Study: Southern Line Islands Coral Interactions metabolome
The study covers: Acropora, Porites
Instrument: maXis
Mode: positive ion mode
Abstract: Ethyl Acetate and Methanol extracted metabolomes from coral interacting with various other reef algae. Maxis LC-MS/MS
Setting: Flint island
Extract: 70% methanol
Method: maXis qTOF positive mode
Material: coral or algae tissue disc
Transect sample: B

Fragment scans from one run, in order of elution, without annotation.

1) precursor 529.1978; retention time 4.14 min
485.1913 14
484.2151 30
484.1832 12
468.1743 21
456.2254 13
456.1977 19
445.8292 14
442.2139 13
439.1760 14
429.2061 13
413.1740 12
351.1600 15
338.1418 42
322.1281 25
321.1237 100
292.1499 12
276.1269 12
263.1117 13
249.1117 11
207.8036 13
146.0635 12
137.0819 13

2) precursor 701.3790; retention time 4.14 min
699.3731 57
698.3524 57
639.7229 65
621.8374 45
620.9344 51
585.8198 77
562.7969 55
552.3679 63
550.6898 59
540.7259 100
528.4664 67
528.0227 86
510.9389 98
508.7098 61
475.7673 61
467.0037 63
425.8444 71
362.8669 63
353.2219 49
196.1088 57
133.0846 73
131.0672 75

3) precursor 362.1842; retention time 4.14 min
359.6890 70
342.2508 51
331.9205 58
328.2717 59
326.9640 80
309.1570 95
299.9077 70
290.8804 59
288.8912 83
287.1583 64
285.9084 58
284.8862 56
258.1613 62
258.0174 61
252.1524 51
248.9421 55
212.9218 61
190.0659 67
183.1482 100
174.9679 50
142.9483 48
136.9212 59

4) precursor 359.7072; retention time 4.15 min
349.2158 90
338.9376 95
337.6782 93
335.1046 48
321.8555 64
319.3893 55
315.1386 55
311.1445 60
307.3574 65
306.9109 100
289.9273 64
273.9144 60
270.8922 57
261.8875 79
231.1307 57
221.1374 48
186.9751 64
179.1018 76
175.9886 79
161.1232 62
133.0846 76
131.0717 83

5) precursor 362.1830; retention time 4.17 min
360.0963 70
355.8260 63
353.4010 79
345.8647 77
337.3596 61
330.0841 100
325.0302 74
317.1908 61
316.9073 75
315.2123 70
290.3473 86
282.8770 65
281.9338 95
261.9193 74
258.9771 84
250.0515 77
242.1211 89
240.0906 70
222.9196 84
212.9128 68
183.1463 63
156.1395 93

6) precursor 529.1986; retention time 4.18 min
512.1802 4
501.2127 8
495.1514 8
485.1823 9
484.1873 28
456.1982 4
455.2055 9
439.1647 5
338.1481 27
322.1270 22
321.1234 100
306.1120 4
292.1423 6
277.1311 15
265.1329 9
263.1188 8
248.1109 4
136.0766 15

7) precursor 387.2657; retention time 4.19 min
223.1442 4
207.1362 4
206.1350 13
205.1313 100
179.1206 5
178.1199 28

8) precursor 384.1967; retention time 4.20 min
384.2022 9
206.1303 5
205.1306 100
183.1495 16
178.1201 13
156.1360 6

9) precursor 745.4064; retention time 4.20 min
693.0266 57
688.9457 55
656.7013 83
621.7260 62
610.4326 64
608.1088 76
566.7776 86
562.7854 55
561.8604 14
537.8767 31
537.7475 83
531.7502 69
530.1955 81
515.3828 100
442.7650 86
394.1154 93
389.9735 62
316.8074 79
229.1220 64
182.9870 71
135.0037 81

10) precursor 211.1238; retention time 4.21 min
186.9608 60
185.9905 45
178.9840 93
172.9643 56
170.9207 47
169.9593 80
168.9617 71
158.9722 51
156.9734 18
150.9624 56
145.1047 82
140.9606 71
138.9624 58
135.0546 49
133.9742 67
121.9544 84
115.9676 100

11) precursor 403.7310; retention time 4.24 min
390.8192 45
383.2347 58
374.1829 32
365.8443 51
359.2426 46
346.2010 24
337.9662 46
332.9029 33
281.8464 61
250.1455 36
238.7628 47
235.8959 50
223.0618 58
221.1427 100
221.1012 46
206.1507 61
204.9152 67
188.1002 51
177.1170 61
144.0757 53

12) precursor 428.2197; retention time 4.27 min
422.7925 59
403.2005 30
399.8623 40
387.1649 39
376.8021 33
373.9869 100
370.8795 39
361.2792 54
352.4024 59
341.1463 46
332.9431 81
328.4044 54
321.0590 63
319.2321 37
218.0842 63
205.1434 46
192.0987 46
187.0563 59
155.1015 49
144.0734 34
141.0482 41
133.0832 43

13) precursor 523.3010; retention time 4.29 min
514.2145 55
504.8427 58
503.1983 56
466.2122 55
441.8411 69
423.1165 48
422.8381 58
402.8175 58
400.3645 61
395.4882 67
386.8326 100
377.3475 98
375.7910 53
362.3777 78
339.9714 50
338.1609 44
325.0447 77
280.1455 64
278.8511 52
259.9454 52
228.0814 45
215.1989 50

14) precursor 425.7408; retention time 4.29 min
423.8456 45
423.1943 59
407.8424 56
406.8542 48
397.1888 52
391.7020 45
391.1940 41
376.3622 45
375.8604 47
370.8455 57
360.0966 49
319.9762 39
319.0334 55
267.8833 45
253.0601 53
250.9369 45
217.1097 48
210.1109 47
189.9615 74
188.1034 100
166.0870 57
133.0868 64

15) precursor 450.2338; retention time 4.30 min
448.2100 72
447.7382 55
447.2329 63
407.3677 78
405.9950 58
389.3140 94
387.8780 63
379.4029 94
375.8870 83
367.3729 80
365.4450 62
349.8737 58
336.6578 63
333.3246 60
312.9158 55
310.8350 58
286.0020 66
270.1518 62
261.1273 78
187.0945 62
166.0936 100
145.0474 77

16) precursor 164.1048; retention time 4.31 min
156.9637 56
134.9391 35
124.0760 55
122.0953 33
118.9641 36
115.9678 51
111.0631 41
107.0728 100
106.9652 44
106.0642 65
58.9746 43

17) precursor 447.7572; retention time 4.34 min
427.9522 77
412.8856 88
412.7157 75
402.8726 77
389.8441 90
378.8833 69
372.8021 87
367.8573 100
366.2785 71
363.3817 98
362.8961 88
352.8357 77
323.8251 67
292.8756 73
272.8539 73
225.9966 73
191.1480 69
188.1030 71
175.0959 71
151.0530 85
144.0781 94
133.0899 83

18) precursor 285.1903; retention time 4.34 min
285.1930 100
263.9781 42
260.9053 45
257.9783 51
250.9038 40
244.9379 44
242.9018 41
242.0650 41
240.9700 54
232.9643 39
225.9427 40
222.1828 40
213.9273 58
206.9231 43
204.9637 43
186.1229 45
186.0856 42
184.9687 40
183.9955 56
177.1806 56
172.0520 46
147.0799 39

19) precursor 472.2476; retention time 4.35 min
472.2542 100
469.7467 24
469.2550 21
438.8626 19
426.9280 16
417.2085 18
414.8741 20
412.0128 19
409.0286 18
407.0224 25
374.8728 16
352.9071 16
346.8276 18
315.0426 20
312.9335 16
309.0164 23
292.1542 16
279.1699 21
191.0959 17
178.9789 22
166.0871 19
144.0806 51

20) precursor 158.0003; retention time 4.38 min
153.9484 44
143.0741 37
142.9788 40
134.9899 48
133.9628 44
129.0014 42
128.9494 42
125.9676 20
124.9722 100
121.9369 44
117.0677 43
116.9321 14
115.9656 58
107.9638 53
106.9652 53
100.9527 38
98.9589 54
97.9280 12
88.9514 88

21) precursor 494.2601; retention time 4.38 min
494.2636 100
491.3160 17
491.2524 21
489.2182 17
475.2018 17
471.2962 15
467.0325 17
441.7900 16
441.4052 16
433.8439 22
413.9621 22
398.8637 16
385.1621 17
352.9628 17
346.9570 21
320.0824 16
293.1720 17
219.1258 17
144.0757 17
135.0732 20
134.0896 16
131.0713 20

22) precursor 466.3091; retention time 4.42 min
413.2882 44
412.2911 41
398.2198 31
351.1216 28
338.3797 28
338.2560 28
337.2509 100
320.2385 51
319.2395 36
304.1905 31
282.1945 32
227.1411 41
223.1421 34
211.1635 62
192.0654 29
187.1460 30
173.1398 49
161.1328 33
159.1229 28
158.0833 27
157.1082 31
143.0930 27

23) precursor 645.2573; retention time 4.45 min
645.2648 24
589.8373 27
585.1963 21
582.2437 23
581.2668 100
554.2479 34
524.9426 21
510.3118 32
506.0403 30
505.7717 28
487.8539 36
429.1550 23
393.8665 23
391.2794 23
368.1815 36
365.0641 22
268.8378 25
247.2075 34
229.1068 32
211.1530 23
145.1047 27
130.0728 40

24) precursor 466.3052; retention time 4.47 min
413.2880 48
412.2811 100
352.7831 33
338.2634 60
337.2515 79
336.1024 45
331.2161 52
331.1002 37
319.2386 64
296.2135 36
295.2016 34
227.1812 36
227.1391 93
226.1400 33
215.1484 60
213.1652 64
209.1365 59
198.1101 48
163.1551 34
158.0819 50
146.0894 35
131.0863 34

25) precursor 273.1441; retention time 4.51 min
252.9297 47
248.9445 38
234.9554 51
216.9483 45
213.0867 43
208.9292 49
206.9144 46
198.9250 100
198.0473 47
185.1392 49
185.1149 41
182.1050 41
158.0927 43
157.0309 42
152.9498 52
149.1096 47
149.0926 57
143.0883 40
134.9367 47
113.9872 51
109.9917 52
103.0493 47

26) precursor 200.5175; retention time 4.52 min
198.1258 37
194.9866 29
193.9346 25
184.9697 36
181.0644 33
177.9550 31
176.9797 100
175.9772 29
173.8923 29
159.0049 27
158.9660 57
157.0957 25
156.9620 61
147.1113 35
141.9596 34
140.9588 34
138.9615 52
134.9402 32
126.9434 42
123.1156 35
116.9751 67
106.9919 33

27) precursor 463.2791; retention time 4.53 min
463.2830 90
412.2863 85
377.1766 36
337.2484 100
325.3670 42
319.2492 72
318.2155 45
309.8704 43
288.9884 44
269.1873 37
253.1926 38
241.1925 67
233.9831 35
232.1144 38
227.1393 98
215.1400 38
213.1652 58
213.1448 38
199.1497 49
189.1241 34
184.0954 38
169.0964 35

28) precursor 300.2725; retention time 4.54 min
269.9275 20
263.7316 56
262.9637 18
260.9177 17
251.9116 17
235.1647 25
233.1011 17
233.0312 20
216.8923 18
214.9153 16
213.1333 16
208.1703 20
201.1885 18
191.9469 16
188.1604 17
171.1258 18
141.1464 44
140.1448 100
136.1231 16
127.0803 18
123.1187 33
114.0935 21

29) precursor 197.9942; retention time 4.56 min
190.0983 33
185.0948 43
183.9469 42
181.9762 33
176.9803 46
174.9747 57
163.0485 23
158.9724 34
157.9726 32
156.9656 100
148.9663 26
143.0717 34
143.0003 40
140.9580 27
138.9609 47
136.9720 38
130.0343 37
122.9489 34
120.9499 34
116.9343 40
106.9899 44
103.0514 24

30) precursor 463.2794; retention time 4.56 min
463.2756 37
416.8793 30
412.2813 100
376.2071 25
368.8849 24
337.2528 60
320.2584 24
319.2439 25
309.2507 30
283.2048 24
280.1216 24
239.1783 23
237.1725 26
227.7594 36
227.1812 23
213.1634 48
209.1314 27
185.1306 28
183.1161 28
175.1176 29
159.1218 27
158.0752 42

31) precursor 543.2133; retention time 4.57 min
527.2150 25
498.2038 54
456.1966 25
451.4924 36
423.2468 25
395.9911 28
393.1602 26
386.4758 36
352.1599 28
345.1244 26
337.1321 28
336.1397 26
335.1385 100
335.0418 36
325.1662 24
320.1430 24
303.1177 26
292.1404 23
266.1234 30
200.1482 24
147.0969 28
133.0843 28

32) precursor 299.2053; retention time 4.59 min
279.9319 31
254.1901 64
241.1865 28
240.1746 32
239.1630 48
226.1492 28
223.9875 31
214.9154 25
213.1440 45
212.1404 51
210.1284 26
199.1336 34
198.1270 45
186.9311 32
185.1189 100
184.1092 28
174.1628 35
172.1148 28
158.9473 24
149.0757 25
107.0846 27
105.0798 24

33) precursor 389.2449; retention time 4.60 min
368.8927 90
364.2057 57
354.8839 84
332.2316 63
331.8798 76
328.8915 69
325.2523 63
304.9085 55
302.9826 86
296.8918 75
273.2126 59
272.1575 65
242.8523 92
210.8816 67
200.0046 75
197.0879 84
195.1340 59
190.0517 90
152.1461 73
149.0369 49
147.0800 100
133.0820 80

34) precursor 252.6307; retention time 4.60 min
234.9510 100
231.9327 35
216.9388 47
213.1014 25
211.9263 61
209.1538 26
207.1380 25
200.9459 39
198.9297 33
194.9561 36
181.9280 34
175.0254 31
169.0810 39
167.9158 36
153.0410 28
151.1094 28
141.0340 34
129.0376 36
119.0857 28
117.0635 36
105.0022 26
78.9760 32

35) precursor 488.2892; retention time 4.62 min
470.3244 72
451.2529 82
449.8587 66
449.2468 64
429.8524 87
424.3775 64
414.3022 71
395.2624 67
392.8332 100
377.3506 71
374.8917 64
374.4255 71
361.3432 74
346.0048 80
341.3850 95
340.8630 93
333.8681 79
297.8938 64
295.1998 71
280.1915 77
253.9120 64
209.9864 64

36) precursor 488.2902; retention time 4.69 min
471.2794 82
470.2814 52
439.3340 67
428.8661 100
419.8105 74
413.2713 57
412.8214 49
412.2930 49
410.8422 56
386.9066 70
368.8929 51
361.0902 56
350.8723 80
349.8746 69
338.8784 67
334.8563 87
332.8670 67
332.1012 69
306.8549 72
299.1597 59
186.1157 67
149.0953 74

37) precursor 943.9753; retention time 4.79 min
923.8696 48
808.6009 49
807.8596 52
748.6849 36
731.6873 51
717.4362 25
713.2042 57
698.0199 39
684.9459 49
640.6938 48
629.6033 49
597.2237 48
595.7119 33
493.3879 79
453.1667 44
303.1769 46
284.7346 10
235.1357 100
195.0980 34

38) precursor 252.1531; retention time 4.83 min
244.1321 44
242.9226 58
239.9364 61
234.9478 100
230.9245 42
226.1105 48
216.9439 41
212.0887 43
205.0095 40
198.9285 51
194.9538 39
194.8896 53
165.1368 42
164.9579 54
153.0264 45
151.1095 40
137.9640 37
123.0826 48
122.0888 37
107.0868 41
101.9472 51
99.9912 46

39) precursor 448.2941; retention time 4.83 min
379.9926 88
358.8698 74
346.3200 94
337.1621 78
330.8583 76
297.0943 71
295.1147 86
289.8963 69
285.8810 74
235.1296 74
234.1113 78
227.1803 100
223.9965 67
222.8808 69
219.1349 67
207.0952 94
199.2230 74
185.1341 84
185.0908 76
157.1009 76
157.0660 71
140.1420 76

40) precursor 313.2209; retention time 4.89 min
278.9442 39
276.9003 48
272.8513 40
268.2083 84
251.9059 51
242.1451 42
216.9896 58
212.1434 45
212.1064 49
199.1292 54
198.1323 60
194.9176 52
189.0710 56
184.1144 100
183.1007 38
180.1768 44
176.8898 42
168.0838 39
161.9959 40
149.0420 47
148.0910 38
105.0330 40

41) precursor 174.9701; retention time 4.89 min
174.9734 100
162.9473 35
160.1116 28
158.9602 96
156.9610 42
140.9563 9
138.9689 35
138.9501 48
134.9437 31
133.9793 39
131.0625 27
126.9527 36
120.9524 38
118.9665 28
116.9302 55
110.0066 29
92.9067 39

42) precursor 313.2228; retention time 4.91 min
294.9175 59
292.2057 61
276.9069 51
268.2060 48
253.1679 56
251.9059 73
244.9074 56
240.1804 47
233.1594 59
227.1656 65
222.9436 72
198.1251 52
193.0575 53
185.1189 100
184.1067 47
172.9177 57
161.9174 56
123.0872 46
105.0739 54
95.0892 68
87.0825 43
58.8938 44

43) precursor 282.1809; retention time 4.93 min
282.1820 16
268.8936 13
236.0458 14
236.0122 11
224.9088 14
216.9363 11
212.1475 25
212.1262 13
196.9035 14
195.1090 13
189.0788 16
187.1107 14
186.1183 14
185.1197 38
184.1113 100
181.9413 17
173.0430 13
170.1152 10
168.0731 12
146.8749 15
135.0640 12
109.1043 18

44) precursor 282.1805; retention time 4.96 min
270.1287 15
265.0528 13
240.9299 16
240.1770 12
234.9462 14
229.0498 15
225.1386 12
219.0168 12
210.1286 14
209.0501 12
203.1384 13
201.0502 13
196.1111 12
185.1198 13
184.1108 100
184.0711 18
182.0863 15
179.9253 15
168.0834 11
164.9270 15
158.1002 13
123.1156 14

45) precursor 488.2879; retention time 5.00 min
470.2869 100
453.2645 75
448.8559 59
446.8674 49
429.8492 51
415.8603 54
414.2757 51
413.2845 63
413.2675 71
410.5037 60
403.1971 61
394.1046 54
392.2734 54
377.7574 49
371.8849 55
354.9707 52
337.2721 55
331.8295 53
330.8658 64
318.9694 53
309.3633 49
116.0001 55

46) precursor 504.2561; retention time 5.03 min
504.2635 100
501.2038 68
487.2615 31
457.2644 30
455.1133 32
446.2528 50
438.8625 30
428.8466 57
400.4118 62
391.2920 40
381.7793 32
381.2117 33
325.9923 41
322.1477 32
318.1981 53
305.0163 40
270.1812 30
243.0634 32
194.1206 76
160.0433 47
115.9635 52
65.9612 47

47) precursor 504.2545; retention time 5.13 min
470.3239 81
444.8361 56
438.2365 61
410.8250 84
405.0323 69
404.3716 58
394.7319 55
390.3468 82
364.8244 68
357.8629 82
348.3408 60
344.1373 84
321.1297 53
318.8937 61
315.8267 53
266.1716 64
257.1506 100
250.1768 48
244.1626 55
175.1436 58
140.1417 60
113.1111 60

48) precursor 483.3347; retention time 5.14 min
413.2838 70
412.3514 37
412.2837 100
411.2407 33
405.6534 45
396.9653 30
342.2053 34
337.2519 52
334.8446 31
319.2396 50
309.2153 30
300.1582 34
290.1668 41
269.1381 33
227.1407 59
225.1652 34
213.1650 69
205.1658 40
175.9981 33
160.0934 32
147.1135 30
134.0917 37

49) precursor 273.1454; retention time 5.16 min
234.9511 100
223.1449 48
216.9342 46
215.1749 39
202.0192 44
199.0990 47
198.9314 40
198.1201 50
196.1360 48
156.8014 46
150.0077 46
136.9253 46
135.1193 42
133.1002 68
126.0502 48
119.0887 50
117.9587 45
117.0719 46
115.0542 40
113.9824 40
93.0696 52
91.0586 50

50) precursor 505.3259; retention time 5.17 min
505.3321 100
503.4557 6
487.2825 6
486.2566 7
439.5333 8
439.2329 6
409.8051 5
391.2833 6
391.2085 6
391.1259 5
382.7864 9
363.4268 5
345.1054 8
337.2454 6
334.9174 9
306.8539 7
278.2290 9
272.8964 6
264.2851 7
239.1842 6
133.9028 6
110.0709 8

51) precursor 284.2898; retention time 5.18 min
269.1446 100
258.0579 98
245.8730 69
244.9345 71
232.9337 81
229.9874 72
225.1473 78
223.0200 74
201.1403 78
199.1355 78
198.8912 67
197.1100 78
190.1337 90
183.0516 72
176.0906 78
174.9830 81
172.1150 81
160.1211 66
143.1072 69
127.0061 84
114.0912 84
105.0718 79

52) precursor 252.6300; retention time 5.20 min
251.1283 39
237.1751 39
234.9450 100
224.0644 49
223.1358 36
223.1120 42
220.1371 42
216.9269 50
215.1426 50
208.8541 43
206.9342 35
204.9348 42
196.0996 46
193.0844 35
184.0306 38
182.0914 39
177.0891 42
167.9129 78
159.1252 49
153.0900 41
116.9297 35
105.0673 35

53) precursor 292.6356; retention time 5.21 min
256.1015 25
255.1278 25
253.1352 25
245.1427 29
244.1313 100
231.1508 38
230.9178 27
226.1219 30
218.0807 27
205.1514 25
204.0952 27
201.1345 31
191.8197 33
191.1053 35
189.1250 26
169.1065 25
163.1474 25
160.1351 30
160.0757 29
160.0454 25
157.1005 25
113.9858 24

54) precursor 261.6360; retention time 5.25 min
244.1380 85
242.1703 72
235.0896 72
231.1482 82
222.1371 80
222.1116 89
220.1169 79
218.1369 77
213.1652 82
204.1182 79
203.0731 75
183.0087 95
167.0837 77
163.0587 80
156.0373 74
154.9453 100
145.1014 77
113.9851 72
105.0736 84

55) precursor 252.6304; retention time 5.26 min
245.2215 67
243.7482 100
235.1232 73
213.1333 73
198.9251 67
194.9060 73
185.0933 78
172.1214 72
152.0331 67
149.8080 97
148.1246 68
143.0645 73
135.1195 83
115.9613 73
113.9893 80
108.0883 70
97.9950 93

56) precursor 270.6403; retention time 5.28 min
255.1409 82
253.1324 93
244.1334 95
235.1266 84
229.1131 76
227.0630 76
226.9251 82
226.1239 89
213.1362 80
209.1508 98
203.0901 85
198.1315 89
185.0851 96
184.9362 87
182.0675 100
171.0640 89
138.9052 80
130.0706 80
121.1010 87
107.0908 80
98.9806 84
97.0652 91

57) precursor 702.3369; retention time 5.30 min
700.3456 19
643.0887 21
609.1653 20
607.0303 20
565.1684 19
550.7867 24
522.2927 22
505.2579 27
494.2589 24
493.3079 27
465.2837 21
424.2999 30
413.2741 21
389.1962 19
356.1111 25
302.3040 24
280.2578 53
277.1085 25
264.2656 27
262.2520 100
241.0690 32
107.9680 20

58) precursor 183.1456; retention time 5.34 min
174.9828 17
168.8969 35
156.9583 33
153.9555 32
133.9819 100
120.9540 45
116.9340 16
104.9061 34
101.9449 37
99.0616 23
98.9567 42
97.9593 49

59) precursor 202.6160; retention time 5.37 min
201.0806 100
200.0324 35
184.9360 31
183.0695 84
177.9814 21
167.0834 31
166.9497 31
161.0391 23
158.9269 23
156.9658 28
149.9760 28
142.0780 38
139.0036 28
138.9660 24
135.1123 35
124.1113 24
120.9475 20
116.9535 30
116.9018 27
106.9918 29
104.9980 35
101.9489 30

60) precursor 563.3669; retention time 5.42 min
561.3536 81
560.3445 100
545.1257 61
538.9811 78
496.2919 65
482.2350 63
477.8523 61
468.0139 63
450.9277 78
439.7843 80
383.8353 67
370.1208 89
353.1724 65
287.0665 83
275.8607 59
273.1895 80
263.2511 98
235.1294 80
210.9480 65
133.0820 70
126.0570 87
119.0835 61

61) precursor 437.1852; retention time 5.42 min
414.2822 57
402.0342 51
368.8888 73
360.8631 62
358.2552 54
356.0171 68
350.8944 51
337.3922 57
304.9953 56
301.9683 75
301.1733 65
291.1241 84
263.0670 87
259.1049 65
256.1180 49
250.1787 49
217.1269 48
195.0951 62
193.0267 65
176.9317 100
173.0692 57
144.9874 49

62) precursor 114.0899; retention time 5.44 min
114.0914 100
109.5038 12

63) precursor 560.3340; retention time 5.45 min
560.3405 100
557.8439 71
496.2521 54
447.8645 54
439.9681 57
410.8256 58
400.3799 74
374.1371 71
336.1394 72
333.0375 88
331.1550 51
301.0111 80
295.1248 57
292.9644 65
283.0182 55
280.2617 57
280.1851 57
258.0456 57
249.0892 74
167.1147 64
104.1088 55
51.0010 58
